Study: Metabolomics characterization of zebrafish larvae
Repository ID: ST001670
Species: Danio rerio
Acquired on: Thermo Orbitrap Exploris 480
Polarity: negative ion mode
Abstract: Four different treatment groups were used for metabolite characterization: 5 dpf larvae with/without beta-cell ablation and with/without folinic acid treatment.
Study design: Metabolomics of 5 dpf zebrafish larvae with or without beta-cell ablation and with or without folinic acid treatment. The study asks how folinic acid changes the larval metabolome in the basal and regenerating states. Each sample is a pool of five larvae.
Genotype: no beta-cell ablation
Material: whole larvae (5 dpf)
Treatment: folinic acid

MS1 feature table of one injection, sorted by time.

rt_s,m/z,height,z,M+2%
373,146.082,2.0e5,-,-
373,219.101,1.8e5,-,-
373,281.099,1.8e5,-,-
373,242.187,1.7e5,-,-
373,446.238,1.6e5,-,-
373,328.056,1.6e5,-,-
373,230.135,1.6e5,-,-
373,457.268,1.5e5,-,-
373,404.138,1.5e5,-,-
373,321.109,1.3e5,-,-
373,364.117,1.3e5,-,-
373,353.162,1.2e5,-,-
373,103.015,1.2e5,-,-
373,300.039,1.1e5,-,-
373,244.100,1.1e5,-,-
373,92.048,8.7e4,-,-
373,410.130,8.6e4,-,-
373,383.193,8.4e4,-,-
373,392.120,8.4e4,-,-
373,225.121,7.5e4,-,-
373,217.108,6.4e4,-,-
373,147.066,6.1e4,-,-
373,100.004,5.9e4,-,-
373,322.078,5.7e4,-,-
373,199.098,5.5e4,-,-
373,341.037,5.0e5,-,-
373,207.087,3.5e5,-,-
373,295.140,3.5e5,-,-
373,251.114,3.3e5,-,-
373,284.125,3.2e5,-,-
373,565.200,2.5e5,-,-
373,328.045,2.3e5,-,-
373,212.023,2.2e5,-,-
373,221.067,2.1e5,-,-
373,385.572,1.8e5,-,-
373,627.375,1.6e5,-,-
373,180.082,1.6e5,-,-
373,339.166,1.4e5,-,-
373,379.172,1.4e5,-,-
373,316.043,1.2e5,-,-
373,265.050,9.4e4,-,-
373,276.091,9.2e4,-,-
373,236.035,8.8e4,-,-
373,414.137,7.6e4,-,-
373,333.634,7.5e4,-,-
373,153.099,7.4e4,-,-
373,237.055,6.9e4,-,-
373,159.066,6.3e4,-,-
373,316.080,6.2e4,-,-
374,403.162,4.5e5,1,-
374,154.044,2.7e5,-,-
374,167.079,2.6e5,-,-
374,481.246,1.6e5,-,-
374,156.006,1.4e5,-,-
374,305.018,1.3e5,-,-
374,362.084,1.2e5,-,-
374,385.070,9.1e4,-,-
374,158.046,8.8e4,-,-
374,287.143,8.3e4,-,-
374,159.041,7.4e4,-,-
375,145.014,5.2e5,-,-
375,152.996,3.6e5,-,-
375,116.035,3.3e5,-,-
375,163.061,3.3e5,-,-
375,287.125,3.0e5,-,-
375,198.034,2.7e5,-,-
375,187.073,2.4e5,-,-
375,169.081,2.3e5,-,-
375,174.077,2.0e5,-,-
375,342.060,1.9e5,-,-
375,446.015,1.9e5,-,-
375,202.074,1.9e5,-,-
375,529.129,1.7e5,-,-
375,128.035,1.5e5,-,-
375,137.036,1.5e5,-,-
375,693.186,1.4e5,-,-
375,214.029,1.4e5,-,-
375,282.084,1.4e5,-,-
375,130.051,1.4e5,-,-
375,144.006,1.3e5,-,-
375,176.056,1.3e5,-,-
375,215.056,1.3e5,-,-
375,370.120,1.3e5,-,-
375,290.034,1.2e5,-,-
375,231.099,1.1e5,-,-
375,538.117,1.1e5,-,-
375,198.992,8.9e4,-,-
375,314.057,8.4e4,-,-
375,199.011,7.9e4,-,-
375,112.015,7.4e4,-,-
375,314.136,6.2e4,-,-
375,144.030,6.1e4,-,-
375,487.216,6.0e4,-,-
375,168.981,6.1e5,-,-
375,154.966,4.0e5,-,-
375,538.202,3.3e5,-,-
375,75.009,3.2e5,-,-
375,305.045,3.0e5,-,-
375,300.193,3.0e5,-,-
375,387.053,2.9e5,-,-
375,165.005,2.7e5,-,-
375,278.070,2.6e5,-,-
375,216.999,2.5e5,-,-
375,96.020,2.5e5,-,-
375,171.030,2.4e5,-,-
375,211.001,2.4e5,-,-
375,147.030,2.0e5,-,-
375,216.018,1.7e5,-,-
375,159.030,1.7e5,-,-
375,209.012,1.7e5,-,-
375,77.016,1.6e5,-,-
375,153.086,1.6e5,-,-
375,316.069,1.5e5,-,-
375,267.073,1.4e5,-,-
375,293.081,1.4e5,-,-
375,397.246,1.1e5,-,-
375,455.130,1.1e5,-,-
375,142.051,1.0e5,-,-
375,175.061,1.0e5,-,-
375,446.097,9.9e4,-,-
375,441.272,9.4e4,-,-
375,74.025,8.8e4,-,-
375,177.041,8.6e4,-,-
375,190.054,8.2e4,-,-
375,223.082,7.7e4,-,-
375,302.136,7.4e4,-,-
375,144.067,7.3e4,-,-
375,194.997,7.0e4,-,-
375,261.109,6.8e4,-,-
375,96.960,5.8e4,-,-
376,217.083,4.3e5,-,-
376,215.104,4.0e5,-,-
376,199.072,3.6e5,-,-
376,391.139,3.5e5,1,29
376,85.030,3.4e5,-,-
376,111.009,3.0e5,-,-
376,179.056,2.9e5,-,-
376,365.071,1.8e5,-,-
376,265.119,1.1e5,-,-
376,134.036,1.1e5,-,-
376,171.041,1.1e5,-,-
376,544.128,1.0e5,-,-
376,242.078,8.3e4,-,-
376,588.143,8.3e4,-,-
376,250.019,7.9e4,-,-
376,157.025,7.4e4,-,-
376,138.020,7.0e4,-,-
376,259.013,6.7e4,-,-
376,166.013,6.5e4,-,-
376,161.009,5.8e4,-,-
377,864.576,3.0e5,-,-
377,247.112,2.9e5,-,-
377,221.093,2.6e5,-,-
377,297.090,2.6e5,-,-
377,192.051,2.0e5,-,-
377,167.061,1.9e5,-,-
377,340.224,1.8e5,-,-
377,178.026,1.6e5,-,-
377,225.088,1.2e5,-,-
377,302.212,1.0e5,-,-
377,163.025,9.4e4,-,-
377,414.236,8.6e4,-,-
377,775.952,8.5e4,2,-
377,314.209,8.2e4,-,-
377,318.062,7.7e4,-,-
377,185.082,7.6e4,-,-
377,239.991,7.0e4,-,-
377,296.087,6.7e4,-,-
377,371.230,5.8e4,-,-
377,467.231,5.7e4,-,-
377,418.137,5.5e4,-,-
377,343.123,3.5e5,-,-
377,279.135,3.2e5,-,-
377,317.126,2.9e5,-,-
377,251.104,2.8e5,-,-
377,199.038,2.3e5,-,-
377,474.236,2.1e5,-,-
377,250.058,1.7e5,-,-
377,261.028,1.2e5,-,-
377,330.203,1.1e5,-,-
377,342.119,1.0e5,-,-
377,762.944,8.1e4,2,-
377,234.124,7.9e4,-,-
377,506.262,7.3e4,-,-
377,185.004,7.0e4,-,-
377,151.056,6.4e4,-,-
378,244.015,2.4e5,-,-
378,316.188,1.2e5,-,-
378,189.040,9.2e4,-,-
378,261.125,8.1e4,-,-
378,196.023,7.3e4,-,-
378,350.110,6.8e4,-,-
378,119.025,6.2e4,-,-
378,799.560,5.5e4,-,-
379,720.897,5.0e5,2,-
379,215.140,3.2e5,-,-
379,180.053,2.7e5,-,-
379,385.246,1.8e5,-,-
379,320.062,9.7e4,-,-
379,734.913,8.1e4,2,-
